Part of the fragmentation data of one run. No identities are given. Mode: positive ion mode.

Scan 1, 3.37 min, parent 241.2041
93.9118 Th, 2.6
109.1000 Th, 4.8
110.1037 Th, 2.8
123.1165 Th, 4.1
137.1317 Th, 4.4
139.0770 Th, 3.4
160.1178 Th, 3.0
161.1307 Th, 3.0
181.1232 Th, 3.0
193.0842 Th, 2.9
209.1523 Th, 3.8
220.0294 Th, 2.7
225.1490 Th, 2.7
233.1908 Th, 2.8
239.0564 Th, 3.2
239.1233 Th, 2.8
239.2379 Th, 12.0
241.2027 Th, 100.0

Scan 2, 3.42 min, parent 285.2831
109.1004 Th, 70.0
117.0892 Th, 66.0
167.1417 Th, 62.0
189.1346 Th, 52.0
191.1729 Th, 62.0
201.1797 Th, 50.0
205.1177 Th, 54.0
213.1808 Th, 56.0
215.2003 Th, 70.0
242.1155 Th, 56.0
243.2323 Th, 50.0
247.2406 Th, 68.0
253.0869 Th, 48.0
265.2510 Th, 82.0
267.1212 Th, 52.0
271.1543 Th, 46.0
283.1074 Th, 50.0
283.1503 Th, 100.0

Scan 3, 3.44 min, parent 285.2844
100.0749 Th, 39.0
103.0754 Th, 100.0
108.0914 Th, 39.0
109.1004 Th, 66.1
117.0887 Th, 81.3
121.0985 Th, 83.1
125.0943 Th, 59.3
131.1059 Th, 42.4
153.1270 Th, 50.8
167.1438 Th, 52.5
173.1524 Th, 45.8
178.1646 Th, 59.3
181.1584 Th, 57.6
191.0589 Th, 44.1
215.1990 Th, 66.1
247.2461 Th, 72.9
252.1351 Th, 45.8
263.9285 Th, 42.4

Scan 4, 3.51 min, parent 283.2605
103.0737 Th, 78.0
106.0363 Th, 40.7
107.0446 Th, 91.5
117.0871 Th, 76.3
119.0812 Th, 42.4
131.1055 Th, 62.7
141.1668 Th, 39.0
149.1328 Th, 45.8
163.1478 Th, 39.0
167.1468 Th, 78.0
177.1629 Th, 54.2
187.1712 Th, 100.0
189.1279 Th, 69.5
243.2325 Th, 39.0
246.2318 Th, 44.1
247.1249 Th, 39.0
265.2502 Th, 42.4
267.1814 Th, 39.0

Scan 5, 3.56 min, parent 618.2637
129.0691 Th, 27.8
177.1019 Th, 22.2
231.0642 Th, 22.2
247.9193 Th, 23.3
267.1747 Th, 22.2
271.1574 Th, 22.2
306.2746 Th, 21.1
308.1564 Th, 23.3
310.1700 Th, 23.3
341.2266 Th, 24.4
465.1183 Th, 24.4
477.0931 Th, 23.3
513.1736 Th, 22.2
601.3243 Th, 21.1
608.9883 Th, 26.7
615.2364 Th, 38.9
615.5016 Th, 22.2
618.2604 Th, 100.0

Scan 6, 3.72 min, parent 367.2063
123.0692 Th, 10.0
132.0816 Th, 9.6
145.0482 Th, 13.5
147.0376 Th, 7.3
151.0351 Th, 7.3
163.0697 Th, 8.5
189.0034 Th, 7.3
195.0923 Th, 7.3
244.0995 Th, 8.1
290.1195 Th, 8.5
298.0635 Th, 8.8
301.1883 Th, 8.1
323.1537 Th, 8.1
347.2120 Th, 8.5
349.1982 Th, 8.8
365.1341 Th, 100.0
365.1852 Th, 9.6
367.2058 Th, 12.7

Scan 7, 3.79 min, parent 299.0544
117.0900 Th, 9.6
134.1276 Th, 7.2
135.1165 Th, 10.1
149.1304 Th, 7.9
153.0920 Th, 6.9
158.9744 Th, 8.9
159.9769 Th, 7.4
160.9725 Th, 7.9
200.9948 Th, 10.1
228.0640 Th, 7.7
239.2377 Th, 25.9
255.0024 Th, 7.9
257.0003 Th, 8.6
257.2459 Th, 100.0
258.2492 Th, 20.7
275.2564 Th, 25.7
297.0553 Th, 67.9
299.0523 Th, 54.6

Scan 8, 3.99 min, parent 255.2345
105.0319 Th, 10.7
106.0363 Th, 3.5
111.1157 Th, 7.5
117.0924 Th, 4.0
117.9967 Th, 3.3
123.1177 Th, 3.5
139.1098 Th, 3.3
163.0740 Th, 100.0
163.1483 Th, 5.9
164.0790 Th, 11.9
167.1417 Th, 3.5
187.0786 Th, 4.2
187.1674 Th, 5.3
201.1873 Th, 3.3
205.1775 Th, 3.5
207.1472 Th, 3.8
213.9194 Th, 4.5
237.2165 Th, 5.5

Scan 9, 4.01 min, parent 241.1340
91.0553 Th, 3.8
95.0868 Th, 4.0
105.0331 Th, 56.7
106.0364 Th, 7.8
110.1016 Th, 3.6
119.0855 Th, 4.0
152.0581 Th, 4.0
163.0749 Th, 100.0
164.0777 Th, 22.9
165.0866 Th, 4.0
180.1632 Th, 3.5
181.1278 Th, 3.6
198.1897 Th, 4.0
201.0718 Th, 4.2
208.1643 Th, 4.2
219.1897 Th, 3.5
222.1134 Th, 4.7
239.2100 Th, 3.6

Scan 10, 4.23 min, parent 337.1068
107.0810 Th, 48.9
177.0836 Th, 42.6
205.1292 Th, 46.8
221.0687 Th, 44.7
226.1705 Th, 46.8
257.2435 Th, 48.9
295.0506 Th, 42.6
319.3018 Th, 55.3
335.1803 Th, 42.6
335.2191 Th, 100.0

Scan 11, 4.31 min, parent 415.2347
125.0970 Th, 22.7
133.1027 Th, 7.9
171.1001 Th, 15.2
174.0594 Th, 8.7
175.1128 Th, 8.3
189.1140 Th, 14.8
190.1093 Th, 8.7
191.0710 Th, 7.9
227.1255 Th, 31.8
228.1254 Th, 14.8
262.2292 Th, 8.3
281.2050 Th, 9.0
338.0941 Th, 8.7
376.1559 Th, 8.3
397.2244 Th, 16.2
397.3597 Th, 8.3
413.2696 Th, 10.5
415.2296 Th, 100.0

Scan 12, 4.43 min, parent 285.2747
107.0831 Th, 7.6
111.0797 Th, 7.6
121.0419 Th, 8.3
125.0941 Th, 16.6
135.1177 Th, 8.0
139.1052 Th, 12.6
146.1230 Th, 14.3
163.0723 Th, 7.6
173.1530 Th, 17.6
195.1687 Th, 8.0
201.1879 Th, 13.0
205.1856 Th, 7.6
226.2170 Th, 12.3
240.2384 Th, 7.6
243.2346 Th, 9.6
247.2345 Th, 7.6
248.2421 Th, 12.0
285.2762 Th, 100.0

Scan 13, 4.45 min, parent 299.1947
95.0791 Th, 5.6
103.0715 Th, 8.9
104.0842 Th, 6.0
130.0899 Th, 5.6
137.1354 Th, 5.0
183.1706 Th, 6.2
200.1968 Th, 8.7
236.2364 Th, 16.3
239.2348 Th, 9.9
246.2215 Th, 6.8
247.1688 Th, 6.0
248.2354 Th, 5.0
249.2202 Th, 6.0
257.2463 Th, 44.3
258.2485 Th, 12.7
266.2469 Th, 100.0
275.2558 Th, 8.1
284.2557 Th, 9.5

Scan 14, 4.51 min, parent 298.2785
95.0830 Th, 12.6
109.0984 Th, 13.5
112.0819 Th, 7.8
132.1480 Th, 6.9
137.1291 Th, 14.1
145.0651 Th, 7.5
167.1392 Th, 8.7
173.1556 Th, 6.9
201.1846 Th, 7.5
226.2174 Th, 11.7
239.2344 Th, 16.5
240.2370 Th, 10.5
257.2462 Th, 100.0
258.2509 Th, 29.7
264.1161 Th, 6.9
275.2530 Th, 8.4
280.1857 Th, 6.9
289.2601 Th, 7.8

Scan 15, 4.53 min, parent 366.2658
158.0790 Th, 23.2
167.1443 Th, 25.6
181.1279 Th, 31.7
229.1914 Th, 28.1
233.0907 Th, 31.7
243.0972 Th, 23.2
248.1262 Th, 25.6
268.2127 Th, 28.1
348.2461 Th, 76.9
349.2539 Th, 19.5
350.2172 Th, 23.2
366.2623 Th, 100.0

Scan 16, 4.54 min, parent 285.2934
103.0752 Th, 25.3
121.0987 Th, 11.5
129.0887 Th, 9.5
139.1114 Th, 12.5
145.0985 Th, 8.1
149.1309 Th, 15.9
159.1406 Th, 12.2
187.1085 Th, 8.1
187.1629 Th, 15.5
195.1711 Th, 13.5
215.2008 Th, 11.2
229.2118 Th, 17.6
235.1653 Th, 8.4
240.2313 Th, 100.0
247.2394 Th, 14.9
265.2210 Th, 10.5
283.1477 Th, 9.1
283.7478 Th, 8.4

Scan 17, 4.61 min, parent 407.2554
109.0651 Th, 4.2
118.9380 Th, 5.2
121.0409 Th, 8.9
139.0477 Th, 9.8
153.0477 Th, 4.6
184.0723 Th, 4.8
231.0189 Th, 5.2
233.0723 Th, 4.6
285.2030 Th, 4.6
369.3806 Th, 5.2
386.2402 Th, 4.6
389.2328 Th, 5.2
390.2714 Th, 7.7
404.1377 Th, 5.6
405.1448 Th, 5.2
405.2333 Th, 7.7
405.2623 Th, 10.2
407.2532 Th, 100.0

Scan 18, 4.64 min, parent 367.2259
121.0423 Th, 7.5
123.0405 Th, 8.3
151.0962 Th, 7.9
151.1144 Th, 9.9
217.0550 Th, 7.9
243.2026 Th, 7.5
285.2837 Th, 9.1
328.0687 Th, 7.9
329.2473 Th, 9.1
349.2164 Th, 13.4
365.1324 Th, 100.0
365.2846 Th, 5.5

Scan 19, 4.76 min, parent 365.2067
93.0679 Th, 19.8
103.0543 Th, 20.8
168.0890 Th, 19.8
239.1733 Th, 22.9
243.1096 Th, 28.1
301.1450 Th, 24.0
302.2451 Th, 26.1
307.2813 Th, 20.8
323.2325 Th, 21.9
345.1605 Th, 24.0
347.1884 Th, 70.9
348.1960 Th, 13.5
349.1910 Th, 20.8
363.2356 Th, 46.9
365.2026 Th, 100.0

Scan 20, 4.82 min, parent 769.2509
151.0766 Th, 8.4
157.1006 Th, 9.1
183.1079 Th, 8.8
275.1664 Th, 9.5
315.1869 Th, 8.4
335.1780 Th, 8.4
335.2168 Th, 66.2
336.2252 Th, 15.9
337.1027 Th, 100.0
337.1999 Th, 9.1
338.1071 Th, 38.2
341.2011 Th, 11.2
425.0769 Th, 23.0
426.0898 Th, 10.8
455.1285 Th, 53.4
456.1316 Th, 27.0
528.9442 Th, 10.5
722.9135 Th, 8.4

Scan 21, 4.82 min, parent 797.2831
111.0445 Th, 8.8
125.0644 Th, 6.9
133.0958 Th, 6.9
270.2678 Th, 8.8
330.1823 Th, 8.0
365.1341 Th, 100.0
366.1393 Th, 16.8
366.2008 Th, 7.7
367.1245 Th, 10.6
407.1988 Th, 10.9
425.0847 Th, 12.8
426.0785 Th, 8.0
455.1283 Th, 29.2
455.7248 Th, 9.9
456.1293 Th, 16.8
493.1552 Th, 7.3
511.3110 Th, 7.3
542.9268 Th, 9.1

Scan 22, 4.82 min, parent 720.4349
106.0884 Th, 7.5
160.0624 Th, 7.2
211.0196 Th, 11.4
251.1102 Th, 7.5
288.2867 Th, 100.0
289.2926 Th, 52.7
309.2709 Th, 7.8
339.0549 Th, 10.8
357.0893 Th, 8.4
360.0870 Th, 9.0
385.0937 Th, 9.3
403.1019 Th, 78.3
404.1021 Th, 12.3
433.1485 Th, 73.2
434.1502 Th, 23.5
437.1873 Th, 8.1
592.0875 Th, 7.5
705.5679 Th, 9.0

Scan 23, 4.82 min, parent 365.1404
109.0672 Th, 76.9
168.1121 Th, 73.0
210.2262 Th, 100.0
245.0291 Th, 73.0
323.1537 Th, 73.0
326.3209 Th, 80.8
345.1974 Th, 73.0
348.2590 Th, 88.4
357.9725 Th, 73.0
363.2654 Th, 53.8

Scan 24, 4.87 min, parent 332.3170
91.0535 Th, 6.9
98.9832 Th, 15.6
105.0355 Th, 10.7
109.1016 Th, 8.3
113.1325 Th, 7.6
117.0721 Th, 8.0
125.0978 Th, 13.1
149.0572 Th, 42.6
150.0606 Th, 20.4
160.0373 Th, 9.0
174.9944 Th, 9.0
176.9883 Th, 9.3
259.1764 Th, 7.3
268.8675 Th, 8.0
298.2686 Th, 8.6
315.1693 Th, 8.0
316.2842 Th, 10.4
332.3138 Th, 100.0

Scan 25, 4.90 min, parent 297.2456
97.0981 Th, 5.1
117.0892 Th, 6.1
121.1031 Th, 6.6
159.1411 Th, 5.4
183.1079 Th, 7.1
217.0491 Th, 6.4
237.2155 Th, 7.6
238.2179 Th, 5.9
239.2366 Th, 16.1
240.2374 Th, 5.6
257.2448 Th, 100.0
258.2496 Th, 12.5
265.2448 Th, 5.6
275.2572 Th, 18.3
277.1091 Th, 5.4
279.2213 Th, 7.6
288.0372 Th, 5.4
297.2437 Th, 5.4

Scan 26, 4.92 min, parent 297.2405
95.0830 Th, 8.6
103.0759 Th, 14.4
127.1103 Th, 15.2
133.0981 Th, 9.3
137.1278 Th, 8.6
138.0893 Th, 9.3
139.1450 Th, 8.9
143.0891 Th, 8.9
145.1225 Th, 8.6
229.1162 Th, 9.3
239.2362 Th, 13.2
245.0628 Th, 9.7
257.2474 Th, 100.0
258.2498 Th, 19.1
261.2321 Th, 8.9
275.2547 Th, 29.6
277.2647 Th, 9.3
279.2327 Th, 12.5

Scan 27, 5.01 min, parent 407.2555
93.0429 Th, 13.0
95.0830 Th, 5.1
121.0400 Th, 14.5
125.0911 Th, 4.9
139.0465 Th, 5.6
167.1417 Th, 5.4
182.0656 Th, 4.7
223.1310 Th, 4.9
242.0444 Th, 4.4
248.1794 Th, 5.8
323.0466 Th, 5.6
359.2392 Th, 4.4
385.1783 Th, 5.4
389.2391 Th, 26.1
391.1479 Th, 5.1
396.1497 Th, 5.6
405.2238 Th, 6.8
407.2503 Th, 100.0

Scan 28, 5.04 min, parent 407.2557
99.0809 Th, 4.8
121.0395 Th, 15.7
122.0392 Th, 5.2
133.0614 Th, 4.8
139.0488 Th, 4.2
163.1102 Th, 4.2
167.0414 Th, 5.2
191.1743 Th, 4.6
205.1291 Th, 4.8
268.2385 Th, 6.0
277.8873 Th, 4.4
283.1518 Th, 4.2
341.2446 Th, 5.2
367.1105 Th, 4.2
377.2493 Th, 7.1
389.2425 Th, 24.6
390.2476 Th, 11.9
407.2508 Th, 100.0

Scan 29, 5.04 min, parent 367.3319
101.0578 Th, 7.4
112.0902 Th, 8.2
124.1124 Th, 8.6
137.0608 Th, 8.6
158.0839 Th, 8.9
183.1778 Th, 15.2
185.1663 Th, 9.3
210.1136 Th, 7.8
267.2691 Th, 7.1
298.1080 Th, 7.4
348.2510 Th, 21.6
349.2515 Th, 9.7
350.3167 Th, 8.6
365.1339 Th, 100.0
365.2235 Th, 8.2

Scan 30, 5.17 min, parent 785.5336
268.2623 Th, 100.0
269.2657 Th, 16.0
371.3252 Th, 85.5
372.3274 Th, 21.6
373.3344 Th, 3.3

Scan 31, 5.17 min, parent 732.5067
107.0851 Th, 4.2
119.0839 Th, 3.8
137.0632 Th, 4.0
167.1109 Th, 3.6
177.0537 Th, 3.8
264.2743 Th, 3.6
282.2790 Th, 13.8
300.2809 Th, 5.6
301.2953 Th, 5.4
316.3210 Th, 25.2
317.3170 Th, 6.4
318.2984 Th, 100.0
319.3041 Th, 12.9
341.2158 Th, 4.4
415.2037 Th, 7.1
437.1912 Th, 12.3
438.1969 Th, 6.9
556.2194 Th, 3.8

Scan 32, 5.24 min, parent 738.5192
129.1009 Th, 3.9
135.0734 Th, 5.4
155.0342 Th, 4.7
229.1283 Th, 5.6
255.1369 Th, 4.1
269.1154 Th, 4.1
278.2825 Th, 4.5
288.2698 Th, 6.0
306.2761 Th, 5.6
308.2930 Th, 30.0
310.2964 Th, 4.3
326.3035 Th, 12.3
327.3061 Th, 5.6
344.3139 Th, 100.0
345.3171 Th, 24.1
421.2679 Th, 4.1
497.2656 Th, 4.1
545.7008 Th, 4.5

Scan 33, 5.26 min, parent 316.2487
95.0830 Th, 15.6
99.0434 Th, 16.3
105.0682 Th, 14.8
107.0501 Th, 17.0
108.0522 Th, 16.3
112.0861 Th, 19.3
139.1098 Th, 15.6
149.0583 Th, 100.0
150.0612 Th, 41.5
161.0929 Th, 28.2
165.1275 Th, 26.7
178.0930 Th, 15.6
189.1073 Th, 17.8
263.1895 Th, 14.8
276.1172 Th, 15.6
280.2655 Th, 28.2
281.2069 Th, 31.1
296.2950 Th, 17.8

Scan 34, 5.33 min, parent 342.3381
105.0318 Th, 13.4
163.0736 Th, 37.4
164.0761 Th, 6.5
171.1004 Th, 7.1
173.1320 Th, 5.4
191.1744 Th, 5.0
225.9941 Th, 4.5
271.1773 Th, 4.8
289.1743 Th, 5.0
291.2483 Th, 5.2
295.1906 Th, 6.0
308.2906 Th, 4.5
323.0216 Th, 5.6
325.2022 Th, 5.6
326.2132 Th, 4.8
340.0490 Th, 4.8
340.2604 Th, 5.8
342.3343 Th, 100.0

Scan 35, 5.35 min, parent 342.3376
102.0938 Th, 5.9
105.0304 Th, 9.9
111.0445 Th, 7.0
135.1150 Th, 11.8
149.0608 Th, 11.8
163.0754 Th, 29.0
164.0767 Th, 12.1
173.0901 Th, 7.3
173.1503 Th, 7.9
209.1149 Th, 8.7
227.1373 Th, 6.5
240.2341 Th, 9.9
275.1566 Th, 6.2
323.0430 Th, 6.2
325.1983 Th, 7.3
326.2114 Th, 7.3
340.1131 Th, 9.0
342.3347 Th, 100.0

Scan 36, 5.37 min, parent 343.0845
105.0324 Th, 70.1
106.0352 Th, 14.9
107.0892 Th, 9.0
132.9743 Th, 13.9
149.0589 Th, 100.0
155.9887 Th, 17.4
163.0745 Th, 53.1
164.0785 Th, 17.4
168.9932 Th, 9.4
225.0058 Th, 10.1
225.1162 Th, 8.7
227.0005 Th, 10.1
265.0125 Th, 15.6
267.0143 Th, 24.6
283.0243 Th, 33.3
285.0231 Th, 12.5
325.1987 Th, 15.3
343.0818 Th, 99.6

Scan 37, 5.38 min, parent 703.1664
105.0339 Th, 14.5
149.0586 Th, 21.4
160.9886 Th, 13.4
178.9997 Th, 14.9
197.0090 Th, 10.9
215.0226 Th, 13.4
216.0268 Th, 8.3
267.0472 Th, 9.4
371.0869 Th, 10.5
386.2560 Th, 9.8
389.0439 Th, 30.8
391.0488 Th, 16.7
407.0517 Th, 100.0
408.0588 Th, 23.5
409.0503 Th, 12.0
423.6911 Th, 9.1
552.6334 Th, 8.7
703.1607 Th, 10.5

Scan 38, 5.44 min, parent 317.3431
100.0729 Th, 10.6
105.0325 Th, 43.8
106.0363 Th, 9.7
141.1620 Th, 8.8
141.9616 Th, 8.8
149.0588 Th, 100.0
150.0592 Th, 36.7
151.0692 Th, 8.8
152.1562 Th, 10.2
184.1073 Th, 9.3
188.0506 Th, 9.7
197.0633 Th, 9.7
206.1070 Th, 10.2
212.0837 Th, 8.8
253.2455 Th, 15.0
263.2346 Th, 16.4
275.0510 Th, 9.3
315.1974 Th, 10.2

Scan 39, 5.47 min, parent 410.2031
123.0890 Th, 14.7
123.9950 Th, 14.7
136.0781 Th, 19.4
148.9751 Th, 17.1
151.0962 Th, 15.5
177.0915 Th, 19.4
227.1582 Th, 14.7
238.0952 Th, 15.5
261.2256 Th, 15.5
280.1157 Th, 15.5
290.1567 Th, 17.8
291.2381 Th, 14.7
311.1637 Th, 17.1
348.8566 Th, 14.7
368.2696 Th, 15.5
370.1913 Th, 14.7
408.2635 Th, 17.1
410.1970 Th, 100.0

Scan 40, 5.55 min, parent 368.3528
116.0611 Th, 6.9
117.0699 Th, 6.1
126.1385 Th, 5.2
137.0912 Th, 5.8
147.0739 Th, 5.8
199.9795 Th, 5.5
205.1349 Th, 5.8
212.1389 Th, 5.8
219.2133 Th, 6.1
261.2482 Th, 5.8
263.1960 Th, 6.3
272.2096 Th, 5.8
306.1706 Th, 6.6
348.2563 Th, 10.5
350.2656 Th, 6.6
366.1415 Th, 9.6
366.2607 Th, 11.8
368.3518 Th, 100.0

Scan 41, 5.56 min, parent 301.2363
113.0543 Th, 37.7
117.0527 Th, 64.2
120.0879 Th, 45.3
128.9202 Th, 47.2
135.0734 Th, 37.7
139.1028 Th, 43.4
141.1242 Th, 34.0
166.0742 Th, 45.3
212.2395 Th, 100.0
235.2050 Th, 45.3
245.2237 Th, 24.5
258.2467 Th, 84.9
263.2477 Th, 41.5
276.2601 Th, 30.2
281.2483 Th, 39.6
284.1968 Th, 37.7
285.2715 Th, 37.7
299.2787 Th, 35.8

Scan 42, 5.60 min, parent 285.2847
110.0703 Th, 64.9
117.0942 Th, 70.3
144.1088 Th, 62.1
171.1313 Th, 59.4
223.1250 Th, 51.3
225.2147 Th, 51.3
235.2081 Th, 54.0
240.2321 Th, 75.6
243.2343 Th, 40.5
247.2406 Th, 100.0
252.0500 Th, 62.1
253.2160 Th, 56.8
267.0287 Th, 59.4
267.2627 Th, 51.3
268.2275 Th, 59.4
269.1740 Th, 56.8

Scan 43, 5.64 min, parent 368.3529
102.0872 Th, 4.5
147.1245 Th, 5.2
149.1353 Th, 4.3
193.1561 Th, 3.9
204.1367 Th, 4.3
219.1162 Th, 4.1
223.2023 Th, 4.1
257.2245 Th, 4.8
263.2283 Th, 4.3
263.9966 Th, 5.2
269.1774 Th, 4.8
274.8764 Th, 4.3
282.2753 Th, 5.4
342.2377 Th, 4.5
351.2896 Th, 4.5
363.2432 Th, 5.0
366.1362 Th, 17.8
368.3511 Th, 100.0

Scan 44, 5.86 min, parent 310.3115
107.0481 Th, 5.4
113.0649 Th, 4.7
130.0310 Th, 5.7
141.0700 Th, 4.7
142.9417 Th, 5.2
151.0986 Th, 4.9
179.0615 Th, 4.7
180.0698 Th, 5.4
195.0756 Th, 4.9
249.2172 Th, 7.4
255.0766 Th, 5.9
271.2601 Th, 8.4
275.2093 Th, 4.4
280.2940 Th, 16.5
292.2535 Th, 5.7
292.2968 Th, 10.1
293.1917 Th, 4.7
310.3086 Th, 100.0

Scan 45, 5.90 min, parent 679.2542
117.0699 Th, 8.7
143.0724 Th, 8.3
177.1126 Th, 8.3
182.1165 Th, 8.7
215.1552 Th, 7.9
223.0062 Th, 7.6
243.0847 Th, 8.3
289.6895 Th, 7.9
291.1125 Th, 8.3
299.1835 Th, 7.6
337.1052 Th, 100.0
338.1045 Th, 37.2
357.2167 Th, 7.9
365.1339 Th, 92.8
366.1376 Th, 31.1
409.2554 Th, 10.1
676.3632 Th, 9.7
677.4236 Th, 11.2

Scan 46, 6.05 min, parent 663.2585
107.0892 Th, 5.0
135.0803 Th, 4.0
138.9809 Th, 4.0
141.1314 Th, 5.0
163.1027 Th, 4.0
171.1027 Th, 4.2
215.1349 Th, 4.6
227.1232 Th, 4.6
233.1878 Th, 4.6
238.1474 Th, 4.0
280.1024 Th, 4.0
317.2070 Th, 5.6
346.0882 Th, 4.2
355.1868 Th, 4.2
365.1357 Th, 100.0
366.1376 Th, 21.2
367.1335 Th, 4.4
370.1148 Th, 6.7

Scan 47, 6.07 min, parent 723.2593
97.1040 Th, 4.1
105.0365 Th, 3.5
119.1268 Th, 3.3
160.9921 Th, 4.6
163.0759 Th, 6.2
164.0741 Th, 3.3
191.1057 Th, 3.3
197.0103 Th, 3.6
215.0357 Th, 3.3
290.0585 Th, 3.5
293.2093 Th, 4.0
366.1358 Th, 8.1
378.1868 Th, 3.3
381.1077 Th, 100.0
382.1116 Th, 31.9
383.1057 Th, 10.8
384.1125 Th, 3.5
721.4740 Th, 5.2

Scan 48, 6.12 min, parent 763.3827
146.9824 Th, 5.4
160.9868 Th, 6.1
221.0547 Th, 7.0
283.0950 Th, 3.8
362.1297 Th, 4.2
365.1324 Th, 17.2
365.2425 Th, 3.8
366.1359 Th, 7.5
421.2304 Th, 100.0
422.2364 Th, 20.1
423.0876 Th, 5.1
423.2367 Th, 11.0
435.0838 Th, 4.3
436.0858 Th, 6.5
437.0826 Th, 8.1
438.0945 Th, 8.3
451.0637 Th, 4.1
760.4675 Th, 4.3

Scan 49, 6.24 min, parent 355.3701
121.0244 Th, 7.9
128.0886 Th, 8.2
167.1572 Th, 6.5
203.1408 Th, 7.9
207.0157 Th, 6.8
222.0542 Th, 7.9
225.1312 Th, 8.2
294.2180 Th, 6.5
296.3071 Th, 7.2
308.1288 Th, 7.2
312.1764 Th, 6.5
324.3253 Th, 54.8
325.3231 Th, 15.4
334.1502 Th, 6.5
335.2887 Th, 6.5
338.2935 Th, 6.8
353.3499 Th, 23.3
355.3665 Th, 100.0

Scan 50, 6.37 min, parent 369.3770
95.0830 Th, 6.3
103.1270 Th, 5.3
107.0831 Th, 8.0
115.0544 Th, 5.0
154.1320 Th, 6.0
155.0515 Th, 5.5
187.0203 Th, 5.3
192.1075 Th, 5.8
208.1358 Th, 6.0
218.1990 Th, 6.3
227.1164 Th, 6.0
324.3256 Th, 100.0
325.3264 Th, 11.1
327.1931 Th, 7.5
333.2422 Th, 5.0
343.7216 Th, 5.3
346.2071 Th, 9.3
355.1082 Th, 6.3

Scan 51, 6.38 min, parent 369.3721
109.0976 Th, 12.1
120.0987 Th, 7.2
133.0867 Th, 9.3
135.1150 Th, 5.9
142.1133 Th, 6.2
198.1337 Th, 6.5
227.1227 Th, 7.2
229.1824 Th, 7.2
233.2333 Th, 6.5
241.0989 Th, 5.9
277.2118 Th, 6.5
282.2795 Th, 6.9
316.2327 Th, 8.1
324.3249 Th, 100.0
325.3270 Th, 38.9
326.3373 Th, 8.7
335.2559 Th, 6.9
355.1054 Th, 15.3

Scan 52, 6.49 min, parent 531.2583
121.0593 Th, 8.7
133.0898 Th, 7.5
134.0934 Th, 6.9
139.0137 Th, 6.9
187.1466 Th, 8.4
188.0998 Th, 6.9
210.1145 Th, 8.4
221.1369 Th, 12.6
243.1467 Th, 7.5
301.2712 Th, 8.7
313.7415 Th, 6.9
330.8728 Th, 7.8
407.3313 Th, 7.8
433.2429 Th, 9.0
451.2920 Th, 9.3
452.3923 Th, 9.0
529.3433 Th, 16.3
531.2576 Th, 100.0

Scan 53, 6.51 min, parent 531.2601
111.0801 Th, 5.5
181.1011 Th, 5.5
205.0865 Th, 7.3
291.1499 Th, 5.3
301.1750 Th, 10.3
301.2792 Th, 8.0
327.2483 Th, 7.3
332.2485 Th, 5.3
363.2506 Th, 7.8
370.2488 Th, 8.3
429.3287 Th, 6.5
451.3664 Th, 10.8
471.3035 Th, 5.5
519.6982 Th, 6.0
520.8712 Th, 8.8
521.3721 Th, 6.3
529.3531 Th, 31.1
531.2551 Th, 100.0

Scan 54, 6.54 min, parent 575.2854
133.0853 Th, 2.5
142.9362 Th, 4.5
147.1148 Th, 2.4
163.0733 Th, 4.0
193.0813 Th, 3.0
265.0991 Th, 2.7
265.1638 Th, 2.9
417.2254 Th, 2.8
451.3763 Th, 2.8
455.3287 Th, 3.6
471.3317 Th, 3.2
483.7695 Th, 2.5
491.3402 Th, 2.9
495.3770 Th, 5.0
528.5007 Th, 2.7
572.4519 Th, 3.0
573.3774 Th, 5.9
575.2803 Th, 100.0

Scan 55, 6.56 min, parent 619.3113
142.9386 Th, 4.5
177.1093 Th, 4.6
239.0876 Th, 7.2
258.0190 Th, 3.1
265.1075 Th, 3.3
272.8332 Th, 3.5
309.1847 Th, 3.8
310.1422 Th, 3.3
320.7530 Th, 3.7
345.2381 Th, 3.1
416.9454 Th, 3.1
499.3607 Th, 10.2
500.3648 Th, 6.4
501.3037 Th, 3.1
501.3681 Th, 4.3
515.3537 Th, 4.6
615.4798 Th, 3.5
619.3082 Th, 100.0

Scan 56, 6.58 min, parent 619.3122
115.1099 Th, 4.0
142.9389 Th, 3.4
151.0351 Th, 3.3
174.1485 Th, 3.3
212.1331 Th, 4.0
230.1375 Th, 3.6
265.1672 Th, 3.7
290.0112 Th, 3.4
316.9472 Th, 3.7
356.2143 Th, 3.4
365.1331 Th, 3.3
480.4301 Th, 3.6
499.3612 Th, 7.5
500.3682 Th, 5.5
539.4159 Th, 9.9
555.1603 Th, 3.4
616.4919 Th, 4.5
619.3092 Th, 100.0

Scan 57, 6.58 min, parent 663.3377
141.0228 Th, 4.9
177.1100 Th, 8.9
207.1759 Th, 5.1
221.0835 Th, 7.4
237.1299 Th, 5.3
239.0833 Th, 8.7
283.1108 Th, 7.4
363.2469 Th, 12.1
364.2896 Th, 5.1
543.3828 Th, 28.2
544.3802 Th, 9.1
545.3845 Th, 5.7
610.4174 Th, 5.1
644.5107 Th, 6.8
659.5042 Th, 5.9
660.5220 Th, 6.4
661.4586 Th, 6.4
663.3353 Th, 100.0

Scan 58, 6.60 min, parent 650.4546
145.0578 Th, 6.4
147.0786 Th, 6.7
148.0349 Th, 5.8
177.1089 Th, 6.4
242.1557 Th, 8.7
259.1570 Th, 5.8
265.1579 Th, 6.4
269.1347 Th, 6.4
277.1851 Th, 5.8
337.1068 Th, 11.0
338.1077 Th, 14.2
340.0818 Th, 7.0
363.2694 Th, 6.4
566.4454 Th, 7.2
647.3785 Th, 6.1
647.4941 Th, 7.2
648.4113 Th, 6.7
650.4500 Th, 100.0

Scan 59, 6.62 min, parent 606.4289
102.0636 Th, 14.4
137.0399 Th, 13.2
137.1330 Th, 12.1
177.1602 Th, 13.8
184.8851 Th, 12.6
185.0798 Th, 12.1
188.1297 Th, 12.6
311.2508 Th, 15.5
323.2752 Th, 12.1
334.1572 Th, 12.1
345.2342 Th, 16.1
348.7785 Th, 12.6
409.2232 Th, 12.1
440.2354 Th, 12.6
443.3277 Th, 12.6
587.4618 Th, 12.6
604.3719 Th, 23.0
606.4254 Th, 100.0

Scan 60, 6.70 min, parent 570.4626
103.0219 Th, 7.2
109.1004 Th, 6.9
133.0859 Th, 11.5
144.0896 Th, 6.9
177.1108 Th, 10.1
221.1337 Th, 8.4
271.2560 Th, 7.5
283.1753 Th, 10.7
323.2215 Th, 6.9
327.2049 Th, 13.8
371.2293 Th, 16.1
509.4109 Th, 9.2
528.0020 Th, 8.9
553.4302 Th, 49.0
554.4367 Th, 18.4
555.4346 Th, 8.6
568.4251 Th, 10.7
570.4558 Th, 100.0

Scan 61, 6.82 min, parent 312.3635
91.0544 Th, 2.2
101.0418 Th, 2.7
109.1025 Th, 2.3
129.0647 Th, 2.2
135.0387 Th, 2.2
149.0583 Th, 6.9
161.0903 Th, 2.6
169.1267 Th, 2.5
188.0725 Th, 2.2
193.1946 Th, 2.4
247.1343 Th, 2.6
277.2478 Th, 2.3
293.1753 Th, 2.5
297.2531 Th, 3.6
298.1630 Th, 2.6
310.2017 Th, 2.4
310.2838 Th, 3.0
312.3608 Th, 100.0

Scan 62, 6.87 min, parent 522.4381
105.0693 Th, 13.4
133.0849 Th, 9.9
145.1213 Th, 100.0
146.1236 Th, 11.6
163.0748 Th, 13.0
175.1338 Th, 9.9
183.2048 Th, 10.2
217.1798 Th, 19.4
221.1335 Th, 11.3
289.2380 Th, 18.0
327.1997 Th, 36.3
340.1553 Th, 10.6
399.3029 Th, 14.1
422.3500 Th, 11.6
443.3282 Th, 13.7
489.3480 Th, 12.0
505.3976 Th, 22.9
509.4043 Th, 56.3

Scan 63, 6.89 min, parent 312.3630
91.0554 Th, 1.6
99.0394 Th, 1.4
105.0349 Th, 2.3
119.0834 Th, 1.6
128.0638 Th, 1.5
136.0827 Th, 1.7
139.1450 Th, 1.9
149.0570 Th, 5.1
161.0961 Th, 1.7
227.2318 Th, 1.8
229.1523 Th, 1.4
235.2355 Th, 2.0
279.2214 Th, 1.6
285.1729 Th, 1.6
294.2111 Th, 1.6
310.1317 Th, 1.8
310.2228 Th, 2.3
312.3607 Th, 100.0

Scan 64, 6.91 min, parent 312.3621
105.0335 Th, 2.5
107.0851 Th, 2.2
109.1005 Th, 2.4
111.1241 Th, 2.7
135.0424 Th, 2.9
149.0597 Th, 2.7
149.1329 Th, 2.4
151.1109 Th, 2.3
196.0181 Th, 2.5
251.2001 Th, 1.9
251.2332 Th, 2.5
262.2228 Th, 2.2
264.7659 Th, 2.4
291.9273 Th, 2.3
310.1317 Th, 2.7
312.3609 Th, 100.0

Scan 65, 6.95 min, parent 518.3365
109.1005 Th, 6.6
133.0880 Th, 12.7
144.0753 Th, 6.3
153.0920 Th, 7.2
177.0876 Th, 17.1
215.1290 Th, 6.3
227.1732 Th, 6.6
239.1514 Th, 15.1
271.2643 Th, 9.9
345.2491 Th, 8.0
377.2117 Th, 6.6
421.3525 Th, 100.0
422.3470 Th, 21.5
438.3762 Th, 23.4
439.3756 Th, 11.8
440.3850 Th, 8.8
443.3294 Th, 8.5
515.3670 Th, 10.2

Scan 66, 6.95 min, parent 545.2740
131.0076 Th, 2.6
142.9366 Th, 12.0
159.1156 Th, 2.7
193.0492 Th, 2.8
237.0686 Th, 2.5
237.1054 Th, 2.4
243.1220 Th, 3.8
289.2129 Th, 4.1
314.2206 Th, 3.0
317.1777 Th, 2.6
321.2124 Th, 2.4
329.2004 Th, 3.6
377.2623 Th, 4.2
397.2978 Th, 3.1
441.3127 Th, 3.9
466.4095 Th, 9.2
498.5011 Th, 3.6
545.2704 Th, 100.0

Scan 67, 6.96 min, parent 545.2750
124.0814 Th, 1.8
142.9370 Th, 5.9
144.9309 Th, 1.5
159.1004 Th, 1.6
199.1199 Th, 1.5
243.1177 Th, 2.3
265.0981 Th, 2.3
273.1770 Th, 2.9
283.1518 Th, 2.2
329.2086 Th, 2.8
330.2111 Th, 1.6
333.2366 Th, 2.2
377.2575 Th, 2.0
397.2918 Th, 2.1
441.3238 Th, 2.3
466.4087 Th, 4.1
519.4036 Th, 2.0
545.2704 Th, 100.0

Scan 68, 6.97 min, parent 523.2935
95.0829 Th, 4.0
141.1101 Th, 3.3
143.1054 Th, 4.0
149.1279 Th, 3.1
151.1122 Th, 3.5
177.1099 Th, 5.5
187.1072 Th, 4.1
210.1569 Th, 4.2
273.1779 Th, 4.9
315.2889 Th, 3.5
324.8213 Th, 3.6
327.1938 Th, 3.5
443.3320 Th, 100.0
444.3343 Th, 25.7
445.3381 Th, 4.4
509.3992 Th, 15.1
510.4078 Th, 4.8
521.2130 Th, 4.6

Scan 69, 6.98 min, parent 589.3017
142.9374 Th, 10.8
195.0596 Th, 5.6
239.0854 Th, 7.3
243.1174 Th, 3.4
265.1038 Th, 3.6
282.1231 Th, 7.1
285.1715 Th, 3.1
303.1815 Th, 3.2
317.1983 Th, 3.0
377.2669 Th, 3.4
469.3517 Th, 8.5
485.3395 Th, 2.9
510.4426 Th, 3.4
546.3547 Th, 3.5
551.3646 Th, 8.5
569.3672 Th, 5.9
587.3666 Th, 2.8
589.2977 Th, 100.0

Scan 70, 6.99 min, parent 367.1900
112.9950 Th, 4.6
114.9435 Th, 4.6
116.9494 Th, 5.0
122.9721 Th, 4.8
140.9849 Th, 5.4
141.9593 Th, 5.0
177.0094 Th, 5.0
202.0313 Th, 5.2
269.2228 Th, 5.0
282.1357 Th, 5.2
285.1328 Th, 8.9
303.1454 Th, 15.4
321.1599 Th, 8.7
339.1682 Th, 5.9
343.1538 Th, 4.8
344.1725 Th, 5.9
365.1341 Th, 100.0
365.2629 Th, 25.6

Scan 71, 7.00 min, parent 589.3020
133.0798 Th, 1.7
142.9323 Th, 1.9
239.0822 Th, 2.2
243.1220 Th, 2.8
247.0406 Th, 1.7
254.1502 Th, 1.9
265.1186 Th, 1.8
309.1207 Th, 1.9
312.3063 Th, 2.5
380.2987 Th, 1.8
465.3217 Th, 2.4
469.3457 Th, 4.9
470.3471 Th, 2.1
510.4364 Th, 3.9
511.4284 Th, 3.2
551.3651 Th, 2.8
587.3699 Th, 2.4
589.2980 Th, 100.0

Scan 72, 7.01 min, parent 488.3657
104.0456 Th, 20.4
107.0807 Th, 22.3
108.0811 Th, 21.3
131.0819 Th, 21.3
161.0752 Th, 21.3
161.1358 Th, 21.3
166.1357 Th, 22.3
170.9857 Th, 21.3
187.0841 Th, 22.3
227.1523 Th, 29.1
249.1931 Th, 28.1
254.2041 Th, 20.4
260.1503 Th, 67.0
299.0461 Th, 23.3
325.2803 Th, 22.3
448.0865 Th, 39.8
486.2538 Th, 22.3
488.3601 Th, 100.0

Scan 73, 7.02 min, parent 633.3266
133.0848 Th, 3.7
144.0754 Th, 3.5
161.0980 Th, 4.9
177.0492 Th, 2.9
239.0845 Th, 5.0
271.2560 Th, 2.9
350.2656 Th, 3.2
422.2970 Th, 3.1
510.3406 Th, 2.9
513.3749 Th, 18.9
514.3759 Th, 7.9
515.3709 Th, 4.2
529.3650 Th, 3.5
553.3782 Th, 5.1
554.4144 Th, 2.9
630.2404 Th, 6.5
631.4111 Th, 4.4
633.3239 Th, 100.0

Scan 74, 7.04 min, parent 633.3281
142.9372 Th, 7.1
235.7908 Th, 5.2
263.1572 Th, 5.2
287.1406 Th, 4.8
309.1276 Th, 5.9
327.7627 Th, 5.0
425.3256 Th, 4.8
491.8007 Th, 4.5
494.2155 Th, 4.8
513.3746 Th, 23.3
514.3746 Th, 11.7
515.3878 Th, 5.2
529.3698 Th, 9.0
553.3705 Th, 5.2
623.4259 Th, 6.7
631.2532 Th, 8.8
631.4337 Th, 5.0
633.3230 Th, 100.0

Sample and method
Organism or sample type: Homo sapiens
MS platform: maXis
Material: skin swab
Study: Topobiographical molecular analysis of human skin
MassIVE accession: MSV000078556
